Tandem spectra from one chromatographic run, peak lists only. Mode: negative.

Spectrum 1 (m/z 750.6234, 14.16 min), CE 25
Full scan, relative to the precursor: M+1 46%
112.9845,1000  301.1993,43  301.2391,36  313.2670,24  588.7827,22

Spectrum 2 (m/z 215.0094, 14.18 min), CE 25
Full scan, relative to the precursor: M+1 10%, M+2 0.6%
214.9599,5  215.0093,1000  215.0485,6  215.0579,8  215.1270,10

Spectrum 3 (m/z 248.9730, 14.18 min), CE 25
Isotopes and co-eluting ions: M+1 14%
112.9846,76  154.9727,15  248.9728,1000

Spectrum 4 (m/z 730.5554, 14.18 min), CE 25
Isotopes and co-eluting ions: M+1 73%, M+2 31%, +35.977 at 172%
78.9178,130  80.9156,1000  116.1080,34  301.2262,78

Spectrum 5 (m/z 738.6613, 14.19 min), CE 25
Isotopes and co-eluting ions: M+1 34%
89.0233,1000  174.1820,55  244.0419,63  255.2328,213  298.1201,69  301.2039,148  301.2440,98  303.2330,680  644.6503,72

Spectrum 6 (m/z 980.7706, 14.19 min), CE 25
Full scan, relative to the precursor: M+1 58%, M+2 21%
110.9350,73  132.9180,65  168.0050,74  168.0378,78  171.1952,65  255.2332,122  255.8504,55  279.2328,1000  283.2632,292  301.2362,130  769.1248,73  980.7700,750

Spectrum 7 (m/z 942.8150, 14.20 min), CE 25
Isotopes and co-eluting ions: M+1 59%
221.1538,393  236.1046,720  279.2336,1000  293.1755,700  395.3860,320  882.6941,515

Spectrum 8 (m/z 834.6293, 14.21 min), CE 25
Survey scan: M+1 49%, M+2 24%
78.9577,43  100.9325,110  101.8794,27  110.9387,43  115.9197,1000  132.9232,30  152.9949,123  158.9747,669  229.1644,58  283.2644,290  301.2189,32  303.2327,193  327.2303,46  419.2571,174  437.2655,44  553.4099,34  747.4963,172  766.5378,112

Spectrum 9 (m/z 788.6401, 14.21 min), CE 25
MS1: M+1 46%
88.0921,24  112.9846,1000  139.0064,133  144.9131,30  158.0396,24  194.8376,28  228.9292,38  281.2481,79  283.2669,31  327.2335,86  328.2657,25  394.9529,35  419.2574,40  701.5206,56

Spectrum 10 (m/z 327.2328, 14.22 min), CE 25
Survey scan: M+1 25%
80.0807,145  229.1964,187  249.8659,160  283.2428,553  301.2337,251  327.2290,1000

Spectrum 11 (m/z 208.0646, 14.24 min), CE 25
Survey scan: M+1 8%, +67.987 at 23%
110.1001,18  113.0873,15  147.9587,17  163.9862,24  164.1073,40  208.0643,1000

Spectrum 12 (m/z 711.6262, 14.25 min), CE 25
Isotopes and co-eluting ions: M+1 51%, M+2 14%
88.8899,320  144.8925,403  159.9604,443  301.1980,385  301.2321,1000  307.3430,338  402.3587,368

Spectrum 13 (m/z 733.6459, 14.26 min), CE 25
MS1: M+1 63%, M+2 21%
82.9530,105  83.0238,203  84.0079,1000  333.3217,58  444.5217,74  483.9272,64  648.6322,385

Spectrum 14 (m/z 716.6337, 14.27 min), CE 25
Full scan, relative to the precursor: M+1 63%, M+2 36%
281.2472,1000  301.2256,751  425.1671,586  494.7919,588  554.6992,697

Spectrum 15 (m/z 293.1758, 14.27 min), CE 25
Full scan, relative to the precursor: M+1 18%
193.1589,131  220.1459,180  221.1541,718  236.0768,31  236.1049,1000  249.1852,96  293.1776,516

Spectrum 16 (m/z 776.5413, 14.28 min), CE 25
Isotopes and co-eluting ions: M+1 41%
126.9040,1000  126.9343,24  301.2183,105

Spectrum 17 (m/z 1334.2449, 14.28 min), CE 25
126.9989,271  301.2162,1000  301.2522,342  363.7737,262  388.1978,300  522.7546,281  598.2288,313  631.3688,358  684.6057,296  1122.2906,302

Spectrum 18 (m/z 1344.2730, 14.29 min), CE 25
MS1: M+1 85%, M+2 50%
98.0466,34  301.2361,94  348.8132,37  375.7988,36  392.3910,64  429.0683,42  648.6307,1000  967.2874,38

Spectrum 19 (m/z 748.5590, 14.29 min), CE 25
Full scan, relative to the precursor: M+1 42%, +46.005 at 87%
96.9590,83  98.0236,165  98.9480,130  98.9547,96  99.0076,836  99.9251,89  112.9851,84  115.9196,1000  116.9272,66  209.9516,60  356.7842,66  429.5209,68  492.3136,430  688.5470,106  700.5356,161  702.6165,230

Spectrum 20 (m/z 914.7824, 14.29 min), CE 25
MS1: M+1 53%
125.8888,27  132.0429,27  265.1478,1000  303.1923,29  580.6496,28  647.5687,28  745.1219,29  882.7263,28

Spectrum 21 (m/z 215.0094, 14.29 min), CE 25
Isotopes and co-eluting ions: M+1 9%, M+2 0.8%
214.9601,8  214.9704,5  215.0093,1000  215.1277,9

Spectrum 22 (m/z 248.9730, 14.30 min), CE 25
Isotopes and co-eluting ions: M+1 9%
112.9846,139  248.9729,1000

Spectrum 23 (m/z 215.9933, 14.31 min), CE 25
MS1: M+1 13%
144.0082,20  215.9930,1000

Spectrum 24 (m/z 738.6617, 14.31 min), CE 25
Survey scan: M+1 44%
87.0076,72  88.0028,165  88.9867,32  89.0233,1000  255.2334,56  301.2208,47  303.2333,163

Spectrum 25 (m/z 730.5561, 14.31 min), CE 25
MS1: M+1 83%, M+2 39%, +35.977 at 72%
78.9176,124  80.9157,1000  730.5566,43

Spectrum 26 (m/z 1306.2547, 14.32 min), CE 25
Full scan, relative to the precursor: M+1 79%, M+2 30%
100.9610,7  104.9198,9  109.0555,8  118.8463,7  145.1384,38  301.2234,29  483.2686,8  535.0487,8  604.8588,9  612.6083,19  674.6265,76  1288.2316,9  1306.2544,1000

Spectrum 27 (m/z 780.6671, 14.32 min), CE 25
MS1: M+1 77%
88.0850,149  103.0388,691  128.9581,157  129.0181,219  131.0337,1000  131.0703,354  533.4003,181  653.7560,176

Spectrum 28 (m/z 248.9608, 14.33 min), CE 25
112.9846,1000

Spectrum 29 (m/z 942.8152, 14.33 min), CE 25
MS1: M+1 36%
89.8972,33  90.0518,33  185.2271,31  196.0843,29  197.2442,28  220.1458,97  221.1319,52  221.1542,555  236.1051,976  264.2134,36  293.1385,61  293.1761,1000  301.2168,57  817.9476,32

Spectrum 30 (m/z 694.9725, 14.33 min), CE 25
237.2224,46  263.2370,45  349.3468,28  366.3727,41  367.3587,36  392.3903,165  408.3844,24  616.6050,37  618.6197,56  648.6306,1000  649.6350,125

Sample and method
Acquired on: Thermo Q Exactive Plus Orbitrap
Method: negative mode, reversed phase C18
Run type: pooled QC
Sample: chromatography: Reversed phase; ACQUITY UPLC CSH C18 (100 x 2.1mm,1.7um); material: Liver
Title: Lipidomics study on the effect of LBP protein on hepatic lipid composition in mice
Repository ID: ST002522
